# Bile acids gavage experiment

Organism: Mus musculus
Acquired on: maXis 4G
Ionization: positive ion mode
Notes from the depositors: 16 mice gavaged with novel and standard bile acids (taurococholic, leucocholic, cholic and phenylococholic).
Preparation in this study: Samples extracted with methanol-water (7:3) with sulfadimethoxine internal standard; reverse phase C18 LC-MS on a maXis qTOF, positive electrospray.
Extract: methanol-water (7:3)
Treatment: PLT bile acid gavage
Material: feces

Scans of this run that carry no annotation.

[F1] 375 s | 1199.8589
#Peak m/z	norm. int. %
413.263	100
414.267	34
415.279	47
416.281	13
433.288	7
434.290	2
805.555	12
806.560	6
807.571	38
808.576	16
809.581	6

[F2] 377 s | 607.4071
#Peak m/z	norm. int. %
184.071	4
195.136	4
215.175	4
337.266	3
339.264	6
357.277	100
358.276	35
359.275	6
373.278	4
410.254	10
410.757	8
411.264	3
412.269	5
412.750	4
413.268	3
429.234	7
430.233	4
431.250	4
447.237	13
449.253	7
467.266	3
579.215	3

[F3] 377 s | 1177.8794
#Peak m/z	norm. int. %
140.075	3
229.196	4
267.127	3
339.254	3
357.278	100
358.276	28
359.283	8
373.276	5
374.273	3
375.287	48
376.290	14
393.297	9
394.306	3
579.240	3
767.582	11
783.574	6
784.567	7
784.628	5
785.593	64
786.596	26
787.604	9
916.148	3

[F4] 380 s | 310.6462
#Peak m/z	norm. int. %
145.105	13
146.062	9
147.117	9
157.107	10
159.124	11
185.130	9
195.100	9
209.138	7
213.162	10
222.045	20
230.014	18
238.043	17
239.189	7
240.055	32
241.055	14
248.021	40
258.061	9
266.033	100
267.035	10
270.024	8
284.043	20
288.918	7

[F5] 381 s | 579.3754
#Peak m/z	norm. int. %
121.108	5
128.053	5
129.066	6
146.063	100
147.068	8
147.119	14
173.139	5
174.056	41
185.132	7
188.071	59
189.074	8
189.129	5
192.068	77
205.100	32
206.098	6
215.180	7
243.208	7
321.262	10
339.267	18
355.262	46
544.361	9
577.339	5

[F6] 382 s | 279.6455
#Peak m/z	norm. int. %
86.102	12
104.112	51
112.995	12
125.005	16
131.005	15
136.933	9
149.016	16
154.945	6
162.950	11
165.013	7
167.026	8
172.953	20
180.957	13
184.074	100
185.074	8
190.964	17
198.973	18
210.970	6
216.979	37
217.983	8
228.977	30
254.994	6

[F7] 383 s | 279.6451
#Peak m/z	norm. int. %
86.103	12
104.111	38
112.993	12
125.003	25
131.004	11
149.014	13
154.942	10
162.947	8
167.026	12
172.955	8
180.959	10
181.034	7
184.075	100
185.077	13
190.963	22
198.971	9
210.970	8
216.981	35
228.980	17
240.097	6
244.026	6
246.991	7

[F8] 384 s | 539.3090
#Peak m/z	norm. int. %
86.101	4
104.112	56
146.983	8
184.076	2
337.273	7
357.276	2
439.219	2
480.483	4
483.172	2
483.247	100
484.250	12
502.320	3
537.297	3
539.308	3

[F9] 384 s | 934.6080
#Peak m/z	norm. int. %
104.112	27
132.088	4
135.004	7
136.085	4
164.040	3
177.049	4
192.067	4
335.190	3
357.278	4
409.210	4
415.276	3
483.249	12
484.234	8
520.338	9
542.316	100
543.322	29
544.319	9
560.371	3
613.375	3
664.514	3
810.483	3
816.425	3

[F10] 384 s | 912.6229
#Peak m/z	norm. int. %
104.093	7
104.111	14
113.063	5
135.010	8
147.106	6
184.075	13
194.133	5
235.167	6
318.183	5
483.240	9
491.803	5
496.312	11
502.324	8
503.329	7
520.335	100
521.342	27
522.346	7
542.321	18
543.316	11
778.716	5
792.220	6
792.692	5

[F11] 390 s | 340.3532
#Peak m/z	norm. int. %
81.072	8
96.093	5
129.065	6
159.119	6
184.131	6
186.223	35
188.974	6
192.019	7
196.087	7
199.183	7
200.199	21
201.204	5
239.095	5
242.046	5
244.909	5
251.120	6
256.013	5
292.246	6
305.851	5
340.354	100

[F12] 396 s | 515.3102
#Peak m/z	norm. int. %
86.103	3
104.111	59
146.985	7
184.072	3
313.276	8
370.883	2
449.255	3
459.245	100
460.248	7
467.273	2
478.322	5
513.286	2
513.350	7
515.316	4

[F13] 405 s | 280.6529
#Peak m/z	norm. int. %
86.102	14
93.075	6
104.111	27
107.088	8
112.991	7
118.922	7
125.003	9
131.002	14
139.030	6
140.929	7
149.013	10
172.960	13
184.074	100
185.074	10
190.963	12
198.973	13
199.145	7
210.967	8
216.977	43
228.980	25
246.981	8
258.042	9

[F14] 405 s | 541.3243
#Peak m/z	norm. int. %
104.110	37
146.989	4
184.071	3
197.115	2
240.098	3
313.273	2
424.384	2
424.466	3
483.262	3
485.262	100
486.258	4
504.342	2
539.320	8
539.452	2
541.331	2

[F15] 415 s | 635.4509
#Peak m/z	norm. int. %
337.204	83
338.209	7
339.200	4
355.142	2
355.215	100
356.216	22
357.218	3
373.221	2
378.230	2

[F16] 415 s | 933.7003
#Peak m/z	norm. int. %
333.177	4
337.203	57
338.206	8
339.189	3
343.218	2
351.183	3
355.170	2
355.214	72
356.216	9
357.232	3
536.232	3
537.236	4
615.426	3
633.458	2
635.379	5
635.454	100
636.456	53
637.374	3
637.453	13

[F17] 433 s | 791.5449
#Peak m/z	norm. int. %
104.111	4
135.005	6
149.130	4
184.075	56
185.082	8
236.096	3
319.238	4
339.135	3
359.291	5
415.192	7
415.248	18
416.265	4
429.210	4
433.224	4
433.262	27
451.220	7
451.272	100
452.273	29
453.269	4
605.545	7
773.521	4
791.552	32

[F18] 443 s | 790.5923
#Peak m/z	norm. int. %
178.028	3
184.075	34
185.075	3
261.183	2
313.275	2
315.007	3
322.213	2
343.220	2
346.271	10
361.091	2
410.157	3
427.269	2
465.292	5
466.297	9
467.239	3
467.310	100
468.317	21
469.311	4
515.266	2
605.548	3
606.557	5
742.447	2

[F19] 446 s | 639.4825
#Peak m/z	norm. int. %
87.047	2
233.052	2
263.160	2
321.205	2
337.199	3
339.165	3
339.220	52
340.222	11
341.202	3
357.229	100
358.231	21
359.228	5
375.241	56
376.236	10
639.484	17

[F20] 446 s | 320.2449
#Peak m/z	norm. int. %
91.054	19
95.090	20
97.062	15
109.106	50
110.115	17
111.085	24
121.103	23
123.120	15
125.100	23
135.120	100
139.108	27
147.043	15
149.135	53
160.092	15
163.152	19
181.160	25
191.178	19
195.174	21
205.197	24
247.239	48
259.129	17
265.245	17

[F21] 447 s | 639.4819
#Peak m/z	norm. int. %
135.010	10
152.046	9
167.182	8
172.940	6
184.071	9
237.170	7
323.212	6
337.159	6
339.173	13
339.220	37
340.225	13
355.223	7
357.229	100
358.230	14
362.242	6
375.237	42
376.248	13
380.267	6
525.247	6
542.249	8
637.425	9
639.476	10

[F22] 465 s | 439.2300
#Peak m/z	norm. int. %
112.994	4
119.008	3
139.113	4
141.079	3
149.011	4
163.074	4
187.109	3
244.096	4
249.109	4
265.133	3
266.960	4
267.118	4
319.190	27
336.198	5
337.203	100
338.209	17
355.213	18
356.212	5

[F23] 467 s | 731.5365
#Peak m/z	norm. int. %
184.074	96
185.076	8
377.265	100
378.267	28

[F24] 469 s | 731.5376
#Peak m/z	norm. int. %
184.074	75
185.077	5
377.264	100
378.268	25
379.273	3

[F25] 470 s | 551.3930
#Peak m/z	norm. int. %
93.075	9
123.118	6
135.002	6
149.017	6
167.023	8
197.079	6
197.120	29
206.125	9
243.144	10
244.142	6
245.221	5
252.145	6
263.237	32
319.199	13
337.205	82
337.273	29
338.209	6
355.214	7
374.255	100
374.759	61
393.232	33
394.232	7

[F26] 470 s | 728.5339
#Peak m/z	norm. int. %
374.256	10
374.759	4
377.264	100
378.268	13

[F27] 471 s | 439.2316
#Peak m/z	norm. int. %
95.089	4
123.043	3
147.117	3
151.021	3
185.043	3
190.062	3
193.132	3
195.102	2
270.111	3
313.272	3
319.151	3
319.192	25
319.318	2
321.203	4
331.223	3
337.203	100
338.204	23
340.203	2
344.337	2
355.217	17
393.221	3
437.197	2

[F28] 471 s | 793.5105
#Peak m/z	norm. int. %
184.074	7
185.077	3
319.194	19
320.195	2
337.204	95
338.207	18
339.205	2
355.218	10
360.220	3
377.259	5
393.230	100
394.233	24
437.191	4
439.234	48
440.244	7
441.209	2
441.247	4
655.474	2

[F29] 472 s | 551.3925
#Peak m/z	norm. int. %
109.106	4
123.120	5
135.118	5
149.013	6
167.025	10
197.121	18
206.125	21
243.141	9
263.235	19
319.190	5
337.204	54
337.269	15
338.213	8
341.190	5
355.215	12
374.257	100
374.758	57
375.256	17
376.262	5
393.230	26
394.233	6
431.209	7

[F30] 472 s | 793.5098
#Peak m/z	norm. int. %
184.074	13
319.194	17
320.201	5
337.140	3
337.203	100
338.205	20
355.213	20
356.220	3
377.261	12
378.268	3
393.149	4
393.227	93
394.233	21
395.232	3
437.194	4
439.234	48
440.238	10
441.238	3
441.297	4
542.486	4
666.472	3
725.561	4

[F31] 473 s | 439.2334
#Peak m/z	norm. int. %
98.977	2
107.083	2
123.044	2
142.080	2
147.049	3
149.013	2
177.008	2
214.062	2
225.086	2
263.238	3
265.149	3
287.152	2
296.059	2
303.203	3
319.190	28
320.192	9
337.204	100
338.206	21
339.203	4
355.213	14
356.153	3
356.216	4

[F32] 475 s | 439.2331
#Peak m/z	norm. int. %
91.059	4
105.072	4
110.976	3
112.997	4
125.100	5
131.086	3
151.075	4
264.169	5
284.286	4
319.198	25
320.195	8
327.862	4
335.185	4
337.157	8
337.202	100
338.205	31
339.209	5
355.213	15
356.231	5
360.233	6
407.220	4

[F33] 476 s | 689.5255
#Peak m/z	norm. int. %
184.075	71
191.005	6
210.088	6
212.104	5
273.110	6
295.146	7
318.177	7
323.189	9
333.141	10
335.180	9
335.246	19
336.280	14
337.283	8
341.182	8
345.205	5
353.178	11
377.217	7
377.260	100
378.273	9
391.773	6
478.337	5
549.494	11

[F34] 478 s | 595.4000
#Peak m/z	norm. int. %
165.091	5
175.150	5
176.989	5
181.081	5
189.125	5
195.140	5
235.126	5
237.115	6
251.140	6
293.136	5
300.886	7
301.172	6
317.180	80
318.176	22
319.242	5
322.732	7
335.188	100
336.192	29
337.194	8
337.258	9
433.238	5
530.300	5

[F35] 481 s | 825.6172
#Peak m/z	norm. int. %
143.112	4
147.103	3
173.094	5
177.112	4
184.072	7
201.126	4
374.312	4
377.269	11
378.263	10
407.230	4
463.277	4
470.345	7
471.267	7
471.344	100
472.343	47
473.358	9
483.304	4
548.267	4
570.398	4
639.850	4
660.569	4
754.342	3

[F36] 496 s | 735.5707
#Peak m/z	norm. int. %
133.091	2
147.102	2
181.125	2
184.074	43
185.080	6
377.262	13
378.272	7
379.279	100
380.284	14
381.139	2
381.290	5
732.542	2

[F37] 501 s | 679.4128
#Peak m/z	norm. int. %
184.074	5
321.239	2
323.150	2
325.208	100
326.212	13
337.204	2
338.212	2
341.202	2
379.274	4
679.418	68

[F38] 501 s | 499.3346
#Peak m/z	norm. int. %
140.071	8
167.030	6
169.100	7
179.070	8
180.074	6
185.134	5
211.099	5
235.050	5
235.133	8
237.108	11
251.085	10
311.181	6
339.229	5
408.257	5
499.337	100

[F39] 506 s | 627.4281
#Peak m/z	norm. int. %
209.037	5
237.116	7
239.122	5
241.120	5
264.263	6
295.235	5
309.180	6
320.203	4
323.151	6
325.210	100
326.151	5
326.216	25
335.229	5
335.303	5
337.203	6
349.205	19
449.190	5
527.265	6
627.420	6

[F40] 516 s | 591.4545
#Peak m/z	norm. int. %
125.092	6
134.105	5
137.096	8
141.096	5
145.015	5
175.034	5
195.091	5
279.154	5
293.142	5
293.209	20
294.210	9
301.183	5
303.236	5
309.229	4
311.304	6
321.237	19
322.243	7
376.187	5
591.458	100

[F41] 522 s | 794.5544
#Peak m/z	norm. int. %
100.045	5
115.115	6
131.071	5
133.092	15
147.102	12
177.115	6
184.074	100
185.080	5
186.074	5
191.127	6
199.095	7
209.133	5
223.084	5
238.161	5
339.285	6
463.213	5
464.217	5
542.494	6
606.537	8
607.552	7
725.545	6
792.439	6

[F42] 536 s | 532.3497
#Peak m/z	norm. int. %
123.042	39
123.083	66
125.022	25
153.128	32
184.886	27
237.110	26
263.042	38
283.139	32
317.135	29
319.103	100
319.184	23
320.117	36
327.218	46
327.242	31
338.196	26
375.170	92
431.233	41

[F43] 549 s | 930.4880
#Peak m/z	norm. int. %
89.063	18
123.044	16
131.113	20
133.090	39
135.008	22
147.102	16
159.139	16
177.113	33
195.110	19
226.949	16
235.153	19
270.984	15
286.988	21
305.983	27
725.552	35
727.572	39
788.514	16
792.499	37
793.498	17
794.504	100
795.512	69
928.461	29

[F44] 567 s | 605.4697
#Peak m/z	norm. int. %
123.085	4
131.115	4
160.104	6
169.085	4
192.144	7
209.085	6
251.143	5
265.055	5
277.160	5
287.118	5
307.226	29
308.228	13
309.132	5
311.154	4
321.234	9
322.254	11
365.224	4
519.238	5
602.443	5
603.495	4
605.470	100

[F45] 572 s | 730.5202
#Peak m/z	norm. int. %
86.104	4
118.098	3
146.960	4
146.985	49
184.074	100
185.077	3
191.132	5
237.103	4
257.133	3
523.477	12
525.475	3
545.464	11
546.460	6
577.360	3
669.430	6
669.461	6
669.513	3
670.427	6
727.439	3
728.392	3
728.516	20
728.588	4

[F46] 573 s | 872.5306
#Peak m/z	norm. int. %
135.006	6
145.129	5
146.983	15
155.107	5
177.114	8
184.076	10
191.128	6
199.095	7
201.169	8
226.954	7
481.229	5
599.497	6
621.476	19
622.498	13
745.482	46
746.397	6
746.476	12
804.550	100
805.548	26
806.553	14
807.558	6
872.533	6

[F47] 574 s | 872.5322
#Peak m/z	norm. int. %
86.102	8
133.089	7
146.002	4
146.982	17
161.120	6
191.130	5
205.145	5
213.108	5
226.959	6
599.503	6
621.482	22
622.452	5
622.474	6
623.475	6
745.481	35
746.484	10
748.479	9
804.548	100
805.551	56
806.562	18
808.575	6
868.678	5

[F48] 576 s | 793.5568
#Peak m/z	norm. int. %
133.089	5
177.113	5
184.075	100
187.133	4
191.126	9
213.114	6
311.192	7
387.232	4
406.335	4
606.549	6
649.513	5
651.529	4
728.516	26
729.530	8
782.567	14
783.570	9
786.600	6
790.489	5
790.571	8
791.437	5
791.563	9
793.558	11

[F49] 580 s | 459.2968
#Peak m/z	norm. int. %
115.080	8
146.920	7
147.120	7
152.080	5
159.022	6
235.050	100
236.051	15
251.125	12
275.119	5
291.113	56
292.114	14
347.174	30
348.163	5
348.190	10
403.254	6

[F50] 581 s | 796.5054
#Peak m/z	norm. int. %
86.101	5
123.080	4
146.984	24
164.010	4
177.115	9
184.074	100
185.070	5
337.096	5
339.103	4
339.178	5
353.165	4
369.187	4
403.230	10
545.438	6
621.471	6
652.556	5
669.433	9
670.445	4
728.519	12
729.507	4
794.505	6
794.550	6

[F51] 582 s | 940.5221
#Peak m/z	norm. int. %
86.099	4
133.089	4
146.993	5
231.082	3
277.143	3
307.133	3
310.149	4
397.264	3
481.218	4
481.279	100
482.236	3
482.281	17
485.236	3
513.823	4
621.471	4
697.477	3
745.474	9
768.526	3
804.553	38
805.557	25
806.561	11
872.537	4

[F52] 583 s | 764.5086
#Peak m/z	norm. int. %
164.010	6
177.117	6
184.073	100
185.082	6
191.132	4
295.116	4
305.181	6
307.182	5
315.175	4
351.171	4
378.269	5
625.506	11
627.530	9
723.478	4
728.509	4
729.516	5
760.508	5
760.566	6
761.586	7
762.521	7
762.590	16
764.518	7

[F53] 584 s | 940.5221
#Peak m/z	norm. int. %
104.110	7
179.112	6
379.158	6
415.221	6
460.296	6
461.313	9
479.257	7
481.279	100
482.287	32
483.289	10
525.259	8
550.200	6
621.469	7
729.516	6
736.500	5
745.485	22
746.480	13
804.551	85
805.554	42
806.552	29
830.562	6
872.533	10

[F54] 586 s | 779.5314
#Peak m/z	norm. int. %
184.074	100

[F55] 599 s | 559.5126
#Peak m/z	norm. int. %
108.963	5
123.083	5
196.106	4
226.121	5
240.920	8
271.052	4
309.135	6
329.180	4
343.211	6
425.236	5
557.442	5
559.513	100

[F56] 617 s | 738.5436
#Peak m/z	norm. int. %
133.085	6
135.010	7
137.060	6
158.096	5
177.122	8
184.072	34
185.074	9
191.139	6
203.162	6
212.106	10
237.109	7
261.115	6
323.142	5
323.190	5
329.199	5
369.190	5
383.234	7
393.189	7
449.277	5
465.261	5
599.371	5
738.552	100

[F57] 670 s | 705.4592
#Peak m/z	norm. int. %
135.009	7
158.966	21
159.038	6
162.056	5
184.073	100
226.952	34
227.203	6
230.995	6
329.155	8
341.149	5
362.922	7
366.187	5
367.107	6
404.201	5
419.209	8
427.211	6
432.915	6
495.269	5
551.322	9
552.345	5
637.480	21
663.443	11

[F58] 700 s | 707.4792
#Peak m/z	norm. int. %
135.004	7
158.933	7
184.074	72
226.950	8
227.951	7
249.119	7
279.152	8
285.044	9
292.167	6
295.150	8
298.014	8
364.235	7
459.126	6
495.252	12
545.859	9
551.327	15
607.390	13
639.495	100
640.496	56
641.511	7
663.456	7
705.508	7

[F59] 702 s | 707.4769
#Peak m/z	norm. int. %
90.984	10
99.083	6
123.043	11
143.110	11
175.038	8
179.063	7
181.086	7
184.076	76
185.083	17
237.100	7
251.128	7
325.210	13
337.092	6
349.187	7
351.172	8
370.044	7
607.409	7
608.398	8
639.424	6
639.493	100
640.499	45
663.486	9

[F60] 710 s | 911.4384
#Peak m/z	norm. int. %
135.009	10
158.946	5
158.965	14
217.075	4
226.949	100
251.123	7
294.936	11
362.925	7
375.060	4
377.260	5
383.220	5
430.917	5
528.085	4
639.495	6
909.657	5
